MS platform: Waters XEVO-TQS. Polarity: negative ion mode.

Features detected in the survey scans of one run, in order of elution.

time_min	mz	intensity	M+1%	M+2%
6.65	326.241	2.7e6	-	-
6.65	131.238	2.7e6	-	-
6.65	314.975	2.7e6	-	-
6.65	297.370	2.6e6	-	-
6.65	127.781	2.3e6	-	-
6.65	310.365	2.2e6	-	-
6.65	225.221	2.2e6	-	-
6.65	392.497	2.1e6	-	-
6.69	223.749	9.5e6	-	-
6.69	223.685	9.0e6	-	-
6.69	223.941	6.7e6	-	-
6.69	224.069	6.0e6	-	-
6.69	223.365	6.0e6	-	-
6.69	226.053	5.3e6	-	-
6.69	224.133	4.8e6	-	-
6.69	225.925	4.1e6	-	-
6.69	312.158	4.0e6	-	-
6.69	196.796	3.4e6	-	-
6.69	134.759	3.2e6	-	-
6.69	137.128	3.1e6	-	-
6.69	197.116	3.1e6	-	-
6.69	132.646	3.0e6	-	-
6.69	134.951	2.8e6	-	-
6.69	132.966	2.6e6	-	-
6.69	136.744	2.6e6	-	-
6.69	135.079	2.6e6	-	-
6.69	136.808	2.3e6	-	-
6.69	215.298	2.2e6	-	-
6.69	326.305	1.8e6	-	-
6.74	175.157	1.4e7	-	-
6.74	253.390	1.4e7	-	-
6.74	175.221	1.3e7	-	-
6.74	70.479	1.2e7	-	-
6.74	174.517	1.2e7	-	-
6.74	174.453	1.1e7	-	-
6.74	325.217	8.8e6	-	-
6.74	384.944	8.5e6	-	-
6.74	231.047	8.4e6	-	-
6.74	253.518	8.3e6	-	-
6.74	384.880	8.2e6	-	-
6.74	268.882	8.0e6	-	-
6.74	175.285	7.6e6	-	-
6.74	230.855	7.4e6	-	-
6.74	116.064	7.3e6	-	-
6.74	384.495	7.2e6	-	-
6.74	385.072	7.1e6	-	-
6.74	384.559	7.1e6	-	-
6.74	268.562	7.1e6	-	-
6.74	269.074	7.0e6	-	-
6.74	384.688	7.0e6	-	-
6.74	115.424	6.9e6	-	-
6.74	253.710	6.8e6	-	-
6.74	230.535	6.7e6	-	-
6.74	231.175	6.7e6	-	-
6.74	230.791	6.5e6	-	-
6.74	230.983	6.4e6	-	-
6.74	384.752	6.3e6	-	-
6.74	269.010	6.2e6	-	-
6.74	269.202	6.2e6	-	-
6.74	231.111	6.2e6	-	-
6.74	324.641	6.1e6	-	-
6.74	384.431	6.1e6	-	-
6.74	116.128	6.1e6	-	-
6.74	192.955	6.0e6	-	-
6.74	268.818	6.0e6	-	-
6.74	385.136	5.6e6	-	-
6.74	268.498	5.4e6	-	-
6.74	303.836	5.4e6	-	-
6.74	384.623	5.3e6	-	-
6.74	339.493	5.2e6	-	-
6.74	95.128	5.0e6	-	-
6.74	268.434	4.9e6	-	-
6.74	390.769	4.9e6	-	-
6.74	115.680	4.9e6	-	-
6.74	384.816	4.8e6	-	-
6.74	193.019	4.6e6	-	-
6.74	301.979	4.5e6	-	-
6.74	230.599	4.4e6	-	-
6.74	301.723	4.4e6	-	-
6.74	385.200	4.4e6	-	-
6.74	384.303	4.3e6	-	-
6.74	390.449	4.3e6	-	-
6.74	391.089	4.3e6	-	-
6.74	115.488	4.2e6	-	-
6.74	301.787	4.1e6	-	-
6.74	390.897	4.0e6	-	-
6.74	192.891	3.9e6	-	-
6.74	94.680	3.9e6	-	-
6.74	192.763	3.8e6	-	-
6.74	390.833	3.7e6	-	-
6.74	391.153	3.7e6	-	-
6.74	390.577	3.7e6	-	-
6.74	456.703	3.7e6	-	-
6.74	193.147	3.5e6	-	-
6.74	116.320	3.3e6	-	-
6.74	130.662	3.2e6	-	-
6.74	94.808	3.2e6	-	-
6.74	392.625	3.0e6	-	-
6.74	326.113	2.6e6	-	-
6.74	326.177	2.6e6	-	-
6.74	302.043	2.6e6	-	-
6.74	392.241	2.2e6	-	-
6.74	164.914	1.8e6	-	-
6.78	70.607	1.4e7	-	-
6.78	310.941	1.1e7	-	-
6.78	325.089	1.1e7	-	-
6.78	311.133	9.9e6	-	-
6.78	324.833	9.7e6	-	-
6.78	325.025	9.5e6	-	-
6.78	311.070	9.5e6	-	-
6.78	324.961	9.2e6	-	-
6.78	71.311	8.5e6	-	-
6.78	311.198	8.4e6	-	-
6.78	324.705	8.1e6	-	-
6.78	325.345	8.1e6	-	-
6.78	311.390	7.1e6	-	-
6.78	268.626	6.7e6	-	-
6.78	115.808	6.5e6	-	-
6.78	254.094	6.4e6	-	-
6.78	268.754	6.3e6	-	-
6.78	231.239	6.1e6	-	-
6.78	324.577	5.9e6	-	-
6.78	269.138	5.7e6	-	-
6.78	339.173	5.4e6	-	-
6.78	230.663	5.3e6	-	-
6.78	268.690	5.3e6	-	-
6.78	115.872	5.3e6	-	-
6.78	339.109	5.2e6	-	-
6.78	338.661	5.0e6	-	-
6.78	130.726	4.8e6	-	-
6.78	254.222	4.3e6	-	-
6.78	269.266	4.3e6	-	-
6.78	390.513	4.1e6	-	-
6.78	338.789	3.9e6	-	-
6.78	130.790	3.7e6	-	-
6.78	390.385	3.7e6	-	-
6.78	301.851	3.7e6	-	-
6.78	390.705	3.4e6	-	-
6.78	70.415	3.4e6	-	-
6.78	325.537	3.2e6	-	-
6.78	390.961	3.2e6	-	-
6.78	391.025	3.1e6	-	-
6.78	192.699	2.8e6	-	-
6.78	269.330	2.8e6	-	-
6.78	270.739	2.5e6	-	-
6.78	137.000	2.1e6	-	-
6.78	130.534	2.1e6	-	-
6.83	123.491	6.2e6	-	-
6.83	137.064	3.7e6	-	-
6.83	134.823	3.4e6	-	-
6.83	297.242	2.7e6	-	-
6.83	297.306	2.4e6	-	-
6.87	254.990	1.1e7	-	-
6.87	254.734	9.4e6	-	-
6.87	254.606	5.1e6	-	-
6.87	225.861	5.0e6	-	-
6.87	225.989	4.5e6	-	-
6.87	212.289	4.4e6	-	-
6.87	225.413	4.4e6	-	-
6.87	301.211	2.5e6	-	-
6.87	123.299	2.4e6	-	-
6.91	72.464	1.4e7	-	-
6.91	98.650	1.1e7	-	-
6.91	117.793	1.0e7	-	-
6.91	99.290	9.5e6	-	-
6.91	212.993	9.4e6	-	-
6.91	212.609	8.5e6	-	-
6.91	223.813	7.8e6	-	-
6.91	221.828	7.2e6	-	-
6.91	215.170	6.9e6	-	-
6.91	273.043	6.7e6	-	-
6.91	272.723	6.1e6	-	-
6.91	314.334	4.6e6	-	-
6.91	207.616	4.1e6	-	-
6.91	118.945	3.9e6	-	-
6.91	257.743	3.4e6	-	-
6.91	223.172	3.4e6	-	-
6.91	139.049	3.0e6	-	-
6.91	301.147	2.6e6	-	-
6.91	314.078	2.5e6	-	-
6.96	214.722	1.3e7	-	-
6.96	214.914	1.2e7	-	-
6.96	215.042	1.1e7	-	-
6.96	212.929	9.7e6	-	-
6.96	212.801	9.5e6	-	-
6.96	212.545	9.3e6	-	-
6.96	224.005	7.7e6	-	-
6.96	221.636	5.9e6	-	-
6.96	278.805	5.3e6	-	-
6.96	225.733	4.9e6	-	-
6.96	257.935	3.6e6	-	-
6.96	214.210	2.9e6	-	-
6.96	139.113	2.0e6	-	-
6.96	301.083	2.0e6	-	-
7.00	214.658	1.2e7	-	-
7.00	295.001	3.6e6	-	-
7.00	295.129	3.5e6	-	-
7.00	201.854	2.7e6	-	-
7.00	139.177	2.2e6	-	-
7.00	138.857	2.1e6	-	-
7.05	117.857	1.4e7	-	-
7.05	214.978	1.1e7	-	-
7.05	117.729	1.1e7	-	-
7.05	212.737	9.0e6	-	-
7.05	212.417	8.4e6	-	-
7.05	223.557	8.3e6	-	-
7.05	214.338	7.7e6	-	-
7.05	98.458	7.5e6	-	-
7.05	221.380	5.8e6	-	-
7.05	221.508	5.4e6	-	-
7.05	273.107	5.1e6	-	-
7.05	118.369	4.8e6	-	-
7.05	278.677	4.3e6	-	-
7.05	72.399	4.0e6	-	-
7.05	119.137	4.0e6	-	-
7.05	119.009	3.9e6	-	-
7.05	278.997	3.7e6	-	-
7.05	118.817	3.4e6	-	-
7.05	278.741	3.4e6	-	-
7.05	258.063	3.3e6	-	-
7.05	223.237	3.0e6	-	-
7.05	118.881	3.0e6	-	-
7.05	119.265	2.7e6	-	-
7.05	258.255	2.6e6	-	-
7.05	279.189	2.5e6	-	-
7.05	278.549	2.4e6	-	-
7.05	278.869	2.4e6	-	-
7.05	316.703	2.4e6	-	-
7.05	74.064	1.8e6	-	-
7.09	214.850	1.4e7	-	-
7.09	98.778	1.4e7	-	-
7.09	99.034	1.4e7	-	-
7.09	214.786	1.4e7	-	-
7.09	98.714	1.4e7	-	-
7.09	99.162	1.3e7	-	-
7.09	256.398	1.3e7	-	-
7.09	118.113	1.3e7	-	-
7.09	118.177	1.3e7	-	-
7.09	118.241	1.2e7	-	-
7.09	73.360	1.1e7	-	-
7.09	117.665	1.1e7	-	-
7.09	99.226	1.0e7	-	-
7.09	214.402	9.9e6	-	-
7.09	117.601	9.5e6	-	-
7.09	223.877	9.3e6	-	-
7.09	98.586	9.2e6	-	-
7.09	212.865	8.9e6	-	-
7.09	98.522	8.9e6	-	-
7.09	215.106	8.9e6	-	-
7.09	272.787	8.9e6	-	-
7.09	213.057	8.7e6	-	-
7.09	257.423	8.4e6	-	-
7.09	223.493	8.2e6	-	-
7.09	272.595	7.1e6	-	-
7.09	272.979	6.8e6	-	-
7.09	272.659	6.6e6	-	-
7.09	272.851	6.4e6	-	-
7.09	221.700	6.1e6	-	-
7.09	312.350	6.0e6	-	-
7.09	225.797	5.9e6	-	-
7.09	312.670	5.9e6	-	-
7.09	257.487	5.8e6	-	-
7.09	273.171	5.6e6	-	-
7.09	257.679	5.3e6	-	-
7.09	272.915	5.2e6	-	-
7.09	312.606	5.2e6	-	-
7.09	279.125	4.8e6	-	-
7.09	257.999	4.6e6	-	-
7.09	272.403	4.3e6	-	-
7.09	257.807	4.2e6	-	-
7.09	213.185	4.1e6	-	-
7.09	257.615	4.0e6	-	-
7.09	314.590	3.9e6	-	-
7.09	221.316	3.9e6	-	-
7.09	314.270	3.9e6	-	-
7.09	314.398	3.8e6	-	-
7.09	119.201	3.8e6	-	-
7.09	314.718	3.7e6	-	-
7.09	273.235	3.6e6	-	-
7.09	314.526	3.2e6	-	-
7.09	215.234	3.2e6	-	-
7.09	314.142	2.9e6	-	-
7.09	258.127	2.8e6	-	-
7.09	118.625	2.6e6	-	-
7.09	316.575	2.3e6	-	-
7.09	279.253	2.2e6	-	-
7.13	213.121	7.3e6	-	-
7.13	221.444	5.3e6	-	-
7.13	216.258	4.4e6	-	-
7.13	138.921	4.1e6	-	-
7.13	138.792	2.9e6	-	-
7.13	138.664	2.4e6	-	-
7.18	303.900	5.3e6	-	-
7.18	217.219	3.9e6	-	-
7.18	140.905	3.0e6	-	-
7.18	141.033	2.9e6	-	-
7.18	255.566	2.1e6	-	-
7.27	273.363	9.2e6	-	-
7.27	134.951	6.7e6	-	-
7.27	312.222	5.3e6	-	-
7.27	313.118	4.6e6	-	-
7.27	305.244	3.5e6	-	-
7.27	301.659	3.2e6	-	-
7.27	222.148	3.2e6	-	-
7.27	134.503	3.1e6	-	-
7.27	222.212	2.0e6	-	-
7.31	275.860	1.4e7	-	-
7.31	310.749	1.4e7	-	-
7.31	275.668	1.3e7	-	-
7.31	275.732	1.3e7	-	-
7.31	289.304	1.3e7	-	-
7.31	310.685	1.3e7	-	-
7.31	310.621	1.1e7	-	-
7.31	311.070	1.0e7	-	-
7.31	70.927	1.0e7	-	-
7.31	310.493	9.9e6	-	-
7.31	70.863	9.3e6	-	-
7.31	70.991	9.1e6	-	-
7.31	71.183	8.9e6	-	-
7.31	71.055	8.6e6	-	-
7.31	310.045	8.4e6	-	-
7.31	70.671	7.9e6	-	-
7.31	88.598	7.8e6	-	-
7.31	70.543	7.6e6	-	-
7.31	70.735	7.6e6	-	-
7.31	88.726	7.2e6	-	-
7.31	311.262	7.2e6	-	-
7.31	70.607	7.1e6	-	-
7.31	71.247	7.1e6	-	-
7.31	310.173	7.1e6	-	-
7.31	310.237	6.7e6	-	-
7.31	88.790	6.2e6	-	-
7.31	309.597	6.1e6	-	-
7.31	135.015	5.6e6	-	-
7.31	89.174	5.6e6	-	-
7.31	89.302	5.6e6	-	-
7.31	289.432	5.4e6	-	-
7.31	312.734	5.2e6	-	-
7.31	311.326	4.9e6	-	-
7.31	305.116	3.9e6	-	-
7.31	135.271	3.7e6	-	-
7.31	305.948	3.2e6	-	-
7.31	115.872	3.0e6	-	-
7.31	305.372	3.0e6	-	-
7.31	116.192	2.6e6	-	-
7.31	115.744	2.1e6	-	-
7.35	115.360	1.4e7	-	-
7.35	276.116	1.4e7	-	-
7.35	290.904	1.3e7	-	-
7.35	114.400	1.3e7	-	-
7.35	310.557	1.2e7	-	-
7.35	309.789	1.2e7	-	-
7.35	134.311	1.2e7	-	-
7.35	311.005	1.2e7	-	-
7.35	309.917	1.2e7	-	-
7.35	291.096	1.1e7	-	-
7.35	288.407	1.0e7	-	-
7.35	310.365	1.0e7	-	-
7.35	276.244	9.6e6	-	-
7.35	276.308	9.6e6	-	-
7.35	310.429	9.5e6	-	-
7.35	310.301	9.4e6	-	-
7.35	311.198	9.3e6	-	-
7.35	290.968	9.2e6	-	-
7.35	71.119	9.1e6	-	-
7.35	89.046	8.9e6	-	-
7.35	134.375	8.2e6	-	-
7.35	310.109	7.7e6	-	-
7.35	312.862	7.6e6	-	-
7.35	70.799	7.4e6	-	-
7.35	309.853	7.4e6	-	-
7.35	88.982	7.3e6	-	-
7.35	88.854	7.3e6	-	-
7.35	289.368	7.2e6	-	-
7.35	312.414	7.2e6	-	-
7.35	312.542	7.0e6	-	-
7.35	134.887	6.8e6	-	-
7.35	312.926	6.7e6	-	-
7.35	70.479	6.3e6	-	-
7.35	135.143	6.3e6	-	-
7.35	89.110	6.3e6	-	-
7.35	386.608	6.3e6	-	-
7.35	88.918	6.3e6	-	-
7.35	89.238	6.3e6	-	-
7.35	135.079	6.2e6	-	-
7.35	312.798	6.2e6	-	-
7.35	288.343	6.1e6	-	-
7.35	312.990	6.0e6	-	-
7.35	134.759	6.0e6	-	-
7.35	134.823	5.7e6	-	-
7.35	134.631	5.6e6	-	-
7.35	134.695	5.3e6	-	-
7.35	135.207	5.2e6	-	-
7.35	88.662	5.2e6	-	-
7.35	134.567	5.1e6	-	-
7.35	276.884	5.1e6	-	-
7.35	115.808	4.9e6	-	-
7.35	304.604	4.4e6	-	-
7.35	305.052	4.1e6	-	-
7.35	304.924	4.1e6	-	-
